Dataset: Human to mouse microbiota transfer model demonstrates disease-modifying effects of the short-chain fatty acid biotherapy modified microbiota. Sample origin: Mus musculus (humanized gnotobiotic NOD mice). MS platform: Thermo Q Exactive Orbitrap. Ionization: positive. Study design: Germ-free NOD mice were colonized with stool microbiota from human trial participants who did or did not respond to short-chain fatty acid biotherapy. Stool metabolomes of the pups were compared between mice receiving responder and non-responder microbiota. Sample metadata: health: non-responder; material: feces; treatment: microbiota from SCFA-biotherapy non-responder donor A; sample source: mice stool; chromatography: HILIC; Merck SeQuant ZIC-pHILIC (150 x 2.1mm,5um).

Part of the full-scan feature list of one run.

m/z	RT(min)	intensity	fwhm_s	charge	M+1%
247.1655	12.69	1.6e6	14	-	-
379.1713	12.69	1.4e6	19	-	-
176.1285	12.71	3.5e6	14	-	-
173.0925	12.71	3.0e6	38	-	-
299.1363	12.71	1.8e6	20	-	-
465.2097	12.71	9.9e5	12	-	-
268.0926	12.72	2.8e6	37	-	-
371.1810	12.72	9.8e5	10	-	-
421.1635	12.74	2.3e6	14	-	-
299.1600	12.74	1.8e6	15	-	-
308.1609	12.74	1.8e6	25	-	-
215.0533	12.74	1.3e6	27	-	-
157.0805	12.74	1.2e6	15	-	-
116.1021	12.74	1.1e6	11	-	-
375.1398	12.75	4.1e6	25	-	-
116.0869	12.75	3.6e6	4	-	-
257.1374	12.75	3.0e6	23	-	-
366.1766	12.75	1.3e6	20	-	-
337.1614	12.75	1.1e6	21	-	-
116.0517	12.75	1.1e6	8	-	-
701.4937	12.77	2.1e6	162	-	-
427.1828	12.77	1.5e6	20	-	-
242.1139	12.78	4.6e6	15	-	-
292.1393	12.78	3.9e6	38	-	-
168.9465	12.78	3.0e6	62	-	-
189.0875	12.78	2.5e6	13	-	-
234.9182	12.78	2.0e6	42	-	-
305.0848	12.78	1.3e6	29	-	-
309.1079	12.78	1.1e6	53	-	-
365.1726	12.80	2.5e6	22	-	-
397.1224	12.80	1.9e6	22	-	-
356.1554	12.80	1.8e6	35	-	-
275.0743	12.80	1.6e6	29	-	-
340.1870	12.80	1.0e6	19	-	-
198.0878	12.82	4.1e6	21	-	-
259.0920	12.82	3.3e6	25	-	-
347.2292	12.82	1.7e6	16	-	-
361.1105	12.82	1.1e6	25	-	-
382.1699	12.82	1.0e6	42	-	-
414.1387	12.82	1.0e6	31	-	-
398.1567	12.83	3.5e6	19	-	-
410.1661	12.83	2.4e6	21	-	-
331.1145	12.83	1.9e6	24	-	-
403.1813	12.83	1.3e6	5	-	-
190.1191	12.83	1.0e6	5	-	-
288.2036	12.85	4.0e6	19	-	-
143.0818	12.85	1.8e6	17	-	-
432.1486	12.85	1.7e6	23	-	-
245.0631	12.85	1.4e6	14	-	-
351.2510	12.85	1.4e6	13	-	-
371.1067	12.85	1.3e6	18	-	-
248.1246	12.85	1.3e6	15	-	-
261.1085	12.85	1.2e6	35	-	-
438.1955	12.85	1.0e6	25	-	-
344.1939	12.86	2.0e6	16	-	-
418.1975	12.86	1.3e6	22	-	-
262.1182	12.86	1.2e6	14	-	-
210.1130	12.88	2.7e6	21	-	-
260.1972	12.88	2.4e6	18	-	-
272.1611	12.88	1.4e6	24	-	-
226.0823	12.88	1.4e6	15	-	-
267.0976	12.88	1.1e6	23	-	-
454.7335	12.88	1.0e6	15	-	-
263.1240	12.88	1.0e6	69	-	-
160.1088	12.89	4.9e6	15	-	-
256.1183	12.89	4.3e6	15	-	-
196.0594	12.89	1.2e6	28	-	-
392.1927	12.89	1.1e6	5	-	-
247.0800	12.89	1.0e6	43	-	-
265.1117	12.89	1.0e6	29	-	-
349.1112	12.91	2.2e6	35	-	-
426.2097	12.91	1.7e6	16	-	-
416.1549	12.91	1.0e6	14	-	-
199.0832	12.92	3.5e6	22	-	-
285.1441	12.92	1.2e6	25	-	-
303.1553	12.92	1.1e6	21	-	-
470.1876	12.94	4.2e6	43	1	31
129.1024	12.94	2.3e6	17	-	-
174.0877	12.94	2.1e6	13	-	-
391.1872	12.94	1.7e6	22	-	-
322.6724	12.94	1.4e6	15	-	-
291.1389	12.94	1.4e6	42	-	-
702.4971	12.94	1.1e6	65	-	-
314.2078	12.94	1.0e6	15	-	-
161.1309	12.95	4.1e6	12	-	-
364.1992	12.95	4.1e6	17	-	-
352.1599	12.95	2.1e6	16	-	-
434.1657	12.95	2.0e6	9	-	-
275.1359	12.95	1.6e6	16	-	-
439.1881	12.95	1.5e6	9	-	-
332.1932	12.95	1.4e6	20	-	-
318.1181	12.95	1.3e6	16	-	-
155.0109	12.95	1.1e6	15	-	-
396.1513	12.95	1.1e6	9	-	-
350.0961	12.97	2.1e6	17	-	-
254.1241	12.97	1.2e6	36	-	-
397.1608	12.97	1.2e6	50	-	-
135.0849	12.97	1.1e6	14	-	-
160.1515	12.98	4.4e6	15	-	-
234.0777	12.98	3.9e6	142	-	-
160.0792	12.98	2.1e6	7	-	-
399.1873	12.98	1.3e6	15	-	-
234.1086	12.98	1.2e6	27	-	-
278.1118	12.98	1.0e6	16	-	-
165.0550	13.00	5.0e6	18	-	-
323.0643	13.00	3.6e6	15	-	-
288.1440	13.00	1.7e6	55	-	-
302.1226	13.00	1.5e6	46	-	-
248.0750	13.00	1.5e6	16	-	-
160.1596	13.01	3.3e6	5	-	-
296.1130	13.01	1.7e6	12	-	-
476.2360	13.01	1.3e6	27	-	-
204.1236	13.01	1.0e6	36	-	-
192.1089	13.03	3.1e6	17	-	-
203.1031	13.03	3.0e6	24	-	-
188.1034	13.03	3.0e6	20	-	-
227.0645	13.03	2.6e6	16	-	-
261.1286	13.03	1.7e6	15	-	-
309.1408	13.03	1.5e6	25	-	-
168.0639	13.03	1.3e6	17	-	-
226.0456	13.03	9.9e5	15	-	-
218.1392	13.04	4.6e6	22	-	-
202.1080	13.04	2.6e6	33	-	-
161.0923	13.04	2.1e6	17	-	-
345.0463	13.04	1.5e6	15	-	-
204.0982	13.04	1.5e6	28	-	-
289.1522	13.04	1.5e6	16	-	-
257.1132	13.04	1.0e6	23	-	-
136.0760	13.06	3.7e6	15	-	-
394.1720	13.06	1.5e6	10	-	-
147.0768	13.06	1.4e6	22	-	-
123.0444	13.06	1.4e6	18	-	-
400.2184	13.06	1.2e6	15	-	-
298.1020	13.07	2.1e6	25	-	-
231.1455	13.07	1.7e6	17	-	-
330.1164	13.09	4.3e6	31	-	-
329.1708	13.09	1.7e6	20	-	-
273.1077	13.09	1.5e6	15	-	-
297.1187	13.09	1.3e6	22	-	-
348.0987	13.09	1.0e6	36	-	-
348.1453	13.10	2.2e6	20	1	26
282.1544	13.10	2.0e6	16	-	-
300.1205	13.10	1.2e6	33	-	-
220.0821	13.12	4.7e6	17	-	-
344.1342	13.12	1.4e6	36	1	37
305.0846	13.12	1.1e6	27	-	-
282.1197	13.13	4.3e6	26	-	-
314.1093	13.13	3.1e6	19	-	-
388.1362	13.13	1.2e6	26	-	-
277.1228	13.15	3.2e6	26	-	-
400.1718	13.15	2.3e6	25	-	-
225.0372	13.15	2.0e6	15	-	-
231.0977	13.15	1.8e6	40	-	-
403.1813	13.15	1.4e6	17	-	-
361.1987	13.15	1.2e6	22	-	-
287.1240	13.16	3.8e6	51	-	-
336.0918	13.16	1.0e6	20	-	-
319.1003	13.18	4.9e6	53	-	-
415.1706	13.18	2.1e6	26	1	37
212.0594	13.18	1.5e6	12	-	-
230.1389	13.18	1.4e6	16	-	-
172.0674	13.18	1.3e6	18	-	-
390.1070	13.19	1.3e6	20	-	-
280.2124	13.19	1.1e6	26	-	-
347.1247	13.21	2.8e6	36	-	-
311.1241	13.21	2.1e6	25	-	-
239.1508	13.21	2.1e6	16	-	-
244.1184	13.22	3.7e6	16	-	-
318.1781	13.22	1.9e6	15	-	-
302.0868	13.22	1.7e6	34	-	-
208.1815	13.22	1.2e6	72	-	-
296.1352	13.24	1.7e6	42	-	-
188.0359	13.24	1.3e6	19	-	-
387.1886	13.25	1.5e6	42	-	-
246.0612	13.25	1.3e6	14	-	-
301.1030	13.27	1.9e6	50	-	-
430.1575	13.27	1.4e6	30	-	-
190.1192	13.29	4.4e6	14	-	-
194.1030	13.29	4.3e6	26	-	-
259.1400	13.29	1.3e6	19	-	-
197.0907	13.29	1.2e6	21	-	-
417.1888	13.29	1.1e6	27	-	-
172.1198	13.29	1.0e6	67	-	-
203.1396	13.30	3.7e6	16	-	-
332.0958	13.30	2.2e6	25	-	-
363.1588	13.30	1.6e6	13	-	-
321.1480	13.30	1.5e6	45	-	-
362.1440	13.32	2.4e6	25	-	-
290.1714	13.32	1.2e6	24	-	-
374.2396	13.33	2.2e6	23	-	-
301.1519	13.33	2.1e6	24	-	-
331.2092	13.33	1.1e6	12	-	-
298.1492	13.33	1.0e6	11	-	-
267.1350	13.35	3.7e6	30	-	-
380.1816	13.35	3.4e6	23	-	-
374.1440	13.35	1.3e6	26	-	-
246.1342	13.38	3.0e6	20	-	-
450.1241	13.38	1.6e6	20	-	-
217.1551	13.38	1.3e6	25	-	-
222.1341	13.38	1.3e6	15	-	-
